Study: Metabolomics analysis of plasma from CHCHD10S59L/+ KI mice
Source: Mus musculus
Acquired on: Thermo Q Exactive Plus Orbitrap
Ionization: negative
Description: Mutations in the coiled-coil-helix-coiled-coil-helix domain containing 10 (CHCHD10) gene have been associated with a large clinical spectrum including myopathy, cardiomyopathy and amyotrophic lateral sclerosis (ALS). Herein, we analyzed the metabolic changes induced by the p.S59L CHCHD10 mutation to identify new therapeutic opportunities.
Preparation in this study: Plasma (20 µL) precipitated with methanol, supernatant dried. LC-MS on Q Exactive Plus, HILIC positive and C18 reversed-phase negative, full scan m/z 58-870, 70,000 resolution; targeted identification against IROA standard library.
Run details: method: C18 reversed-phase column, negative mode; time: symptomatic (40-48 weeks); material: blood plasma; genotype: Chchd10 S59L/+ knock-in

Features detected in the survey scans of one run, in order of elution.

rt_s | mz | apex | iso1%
39 | 551.800 | 6.9e5 | 12
39 | 262.931 | 6.3e5 | -
39 | 389.887 | 5.5e5 | 26
39 | 519.845 | 5.2e5 | 19
39 | 444.820 | 5.1e5 | 31
39 | 681.758 | 4.0e5 | -
39 | 148.949 | 3.9e5 | 14
39 | 247.886 | 2.9e5 | -
39 | 428.842 | 2.7e5 | 46
39 | 276.954 | 2.7e5 | -
39 | 574.778 | 2.6e5 | 51
39 | 568.823 | 2.5e5 | -
39 | 244.892 | 1.9e5 | -
39 | 590.756 | 1.7e5 | -
39 | 296.882 | 1.6e5 | -
39 | 114.987 | 1.0e6 | -
39 | 308.907 | 8.6e5 | -
39 | 386.940 | 8.3e5 | -
39 | 314.862 | 6.6e5 | -
39 | 678.811 | 6.6e5 | 33
39 | 665.781 | 5.4e5 | 27
39 | 438.864 | 5.1e5 | 13
39 | 360.867 | 5.0e5 | 33
39 | 662.834 | 4.0e5 | 49
39 | 388.937 | 3.9e5 | 34
39 | 387.941 | 3.9e5 | -
39 | 264.928 | 3.8e5 | 30
39 | 694.789 | 3.8e5 | -
39 | 460.798 | 3.2e5 | -
39 | 504.881 | 3.0e5 | -
39 | 392.889 | 2.9e5 | -
39 | 634.839 | 2.8e5 | 34
39 | 649.803 | 2.8e5 | -
39 | 552.846 | 2.7e5 | -
39 | 808.769 | 2.6e5 | -
39 | 408.866 | 2.5e5 | -
39 | 795.738 | 2.5e5 | -
39 | 406.910 | 2.2e5 | -
39 | 792.792 | 2.2e5 | 62
39 | 263.931 | 2.1e5 | -
39 | 376.845 | 2.1e5 | -
39 | 344.889 | 1.8e5 | -
39 | 779.762 | 1.8e5 | 51
39 | 328.895 | 1.8e5 | -
39 | 646.856 | 1.6e5 | 31
39 | 516.898 | 8.0e5 | 43
39 | 118.965 | 6.8e5 | -
39 | 292.930 | 5.5e5 | 17
39 | 422.887 | 4.3e5 | 22
39 | 618.861 | 2.5e5 | 43
39 | 536.869 | 1.7e5 | -
39 | 650.816 | 1.7e5 | -
39 | 363.889 | 1.6e5 | -
40 | 178.948 | 8.8e5 | -
40 | 244.964 | 7.1e5 | 22
40 | 197.902 | 5.3e5 | -
40 | 227.894 | 3.2e5 | -
40 | 746.799 | 3.0e5 | 28
40 | 161.947 | 1.9e5 | -
40 | 199.899 | 1.7e5 | -
40 | 348.941 | 1.5e5 | -
40 | 359.872 | 7.3e5 | -
40 | 603.810 | 6.2e5 | -
40 | 600.863 | 6.1e5 | 36
40 | 632.818 | 5.7e5 | -
40 | 473.852 | 5.1e5 | -
40 | 489.830 | 4.5e5 | -
40 | 131.983 | 3.6e5 | -
40 | 619.788 | 3.3e5 | -
40 | 382.850 | 2.5e5 | -
40 | 587.832 | 2.4e5 | -
40 | 388.877 | 2.0e5 | -
40 | 398.826 | 2.0e5 | -
40 | 518.833 | 1.7e5 | -
40 | 376.895 | 1.7e5 | -
40 | 618.839 | 1.5e5 | -
40 | 638.834 | 1.1e6 | -
40 | 117.918 | 1.0e6 | -
40 | 340.947 | 1.0e6 | 30
40 | 173.925 | 7.8e5 | -
40 | 133.923 | 7.7e5 | -
40 | 538.893 | 7.6e5 | -
40 | 606.879 | 6.5e5 | -
40 | 268.869 | 5.5e5 | -
40 | 343.894 | 4.9e5 | -
40 | 427.859 | 4.8e5 | -
40 | 102.987 | 4.0e5 | -
40 | 541.840 | 3.9e5 | -
40 | 557.816 | 3.2e5 | -
40 | 336.856 | 3.1e5 | -
40 | 100.925 | 3.0e5 | -
40 | 768.791 | 2.9e5 | -
40 | 457.876 | 2.8e5 | -
40 | 540.891 | 2.5e5 | -
40 | 625.803 | 2.3e5 | -
40 | 433.874 | 2.3e5 | -
40 | 586.821 | 2.3e5 | -
40 | 100.932 | 2.3e5 | -
40 | 444.882 | 2.0e5 | -
40 | 624.856 | 1.8e5 | -
40 | 524.851 | 6.8e5 | -
40 | 706.822 | 6.3e5 | 22
40 | 690.844 | 5.7e5 | -
40 | 456.864 | 5.3e5 | -
40 | 476.922 | 5.1e5 | 38
40 | 411.882 | 4.7e5 | -
40 | 495.846 | 3.7e5 | -
40 | 544.909 | 3.6e5 | 41
40 | 184.915 | 3.2e5 | -
40 | 654.809 | 2.7e5 | -
40 | 479.869 | 2.6e5 | -
40 | 420.842 | 2.6e5 | -
40 | 722.796 | 2.4e5 | -
40 | 631.820 | 1.7e5 | -
40 | 134.921 | 1.7e5 | -
40 | 526.849 | 1.6e5 | -
41 | 712.837 | 9.4e5 | 18
41 | 628.874 | 8.8e5 | 31
41 | 592.838 | 8.3e5 | -
41 | 660.826 | 7.5e5 | 19
41 | 371.901 | 7.0e5 | -
41 | 780.825 | 6.7e5 | 23
41 | 696.861 | 5.1e5 | -
41 | 812.774 | 2.8e5 | -
41 | 246.936 | 2.7e5 | -
41 | 563.833 | 2.6e5 | -
41 | 676.800 | 2.5e5 | -
41 | 608.812 | 2.1e5 | -
41 | 328.904 | 2.0e5 | -
41 | 612.897 | 1.8e5 | -
41 | 314.924 | 1.7e5 | -
41 | 594.836 | 1.6e5 | -
41 | 501.862 | 1.6e5 | -
41 | 728.813 | 6.8e5 | 18
41 | 634.892 | 5.7e5 | 24
41 | 848.811 | 3.4e5 | -
41 | 439.889 | 3.4e5 | -
41 | 764.849 | 3.0e5 | -
41 | 744.786 | 2.2e5 | -
41 | 297.901 | 2.2e5 | -
41 | 455.863 | 2.2e5 | -
41 | 832.836 | 2.1e5 | -
41 | 566.904 | 8.6e5 | 22
41 | 786.843 | 6.1e5 | 27
41 | 796.799 | 4.6e5 | -
41 | 396.891 | 3.9e5 | -
41 | 864.786 | 3.4e5 | -
41 | 702.879 | 2.9e5 | 21
41 | 381.862 | 1.6e5 | -
42 | 768.823 | 2.0e5 | 53
42 | 463.883 | 1.8e5 | -
42 | 844.795 | 1.7e5 | 75
42 | 548.840 | 2.5e5 | -
42 | 836.810 | 2.0e5 | -
42 | 852.785 | 1.5e5 | -
42 | 238.932 | 1.5e5 | -
42 | 258.918 | 4.2e5 | -
42 | 312.926 | 2.4e5 | -
42 | 854.830 | 2.4e5 | -
42 | 794.831 | 2.2e5 | 61
42 | 652.867 | 1.8e5 | -
42 | 719.856 | 1.7e5 | 71
42 | 382.912 | 1.7e5 | -
42 | 326.905 | 9.9e5 | -
42 | 802.817 | 8.8e5 | 31
42 | 766.778 | 6.1e5 | -
42 | 410.867 | 5.4e5 | -
42 | 745.826 | 3.9e5 | 45
42 | 771.833 | 3.5e5 | -
42 | 821.800 | 3.4e5 | 71
42 | 737.838 | 3.3e5 | 28
42 | 805.826 | 3.1e5 | 65
42 | 847.807 | 3.0e5 | -
42 | 776.810 | 2.6e5 | 50
42 | 516.888 | 2.5e5 | -
42 | 464.878 | 2.5e5 | -
42 | 729.852 | 2.2e5 | -
42 | 657.890 | 2.2e5 | -
42 | 742.818 | 1.9e5 | 43
42 | 797.839 | 1.9e5 | -
42 | 839.819 | 1.8e5 | -
42 | 720.817 | 1.7e5 | -
42 | 814.315 | 1.7e5 | -
42 | 810.804 | 1.5e5 | -
42 | 831.833 | 1.5e5 | -
43 | 818.792 | 9.4e5 | 34
43 | 478.854 | 6.9e5 | -
43 | 380.913 | 5.9e5 | -
43 | 698.791 | 4.9e5 | 31
43 | 703.846 | 3.3e5 | -
43 | 855.794 | 2.9e5 | 41
43 | 684.815 | 2.8e5 | -
43 | 768.777 | 2.4e5 | 74
43 | 562.815 | 2.1e5 | -
43 | 763.845 | 1.9e5 | -
43 | 695.856 | 1.8e5 | -
43 | 112.952 | 1.6e5 | -
43 | 780.322 | 1.5e5 | -
43 | 813.813 | 4.4e5 | 32
43 | 753.813 | 3.6e5 | -
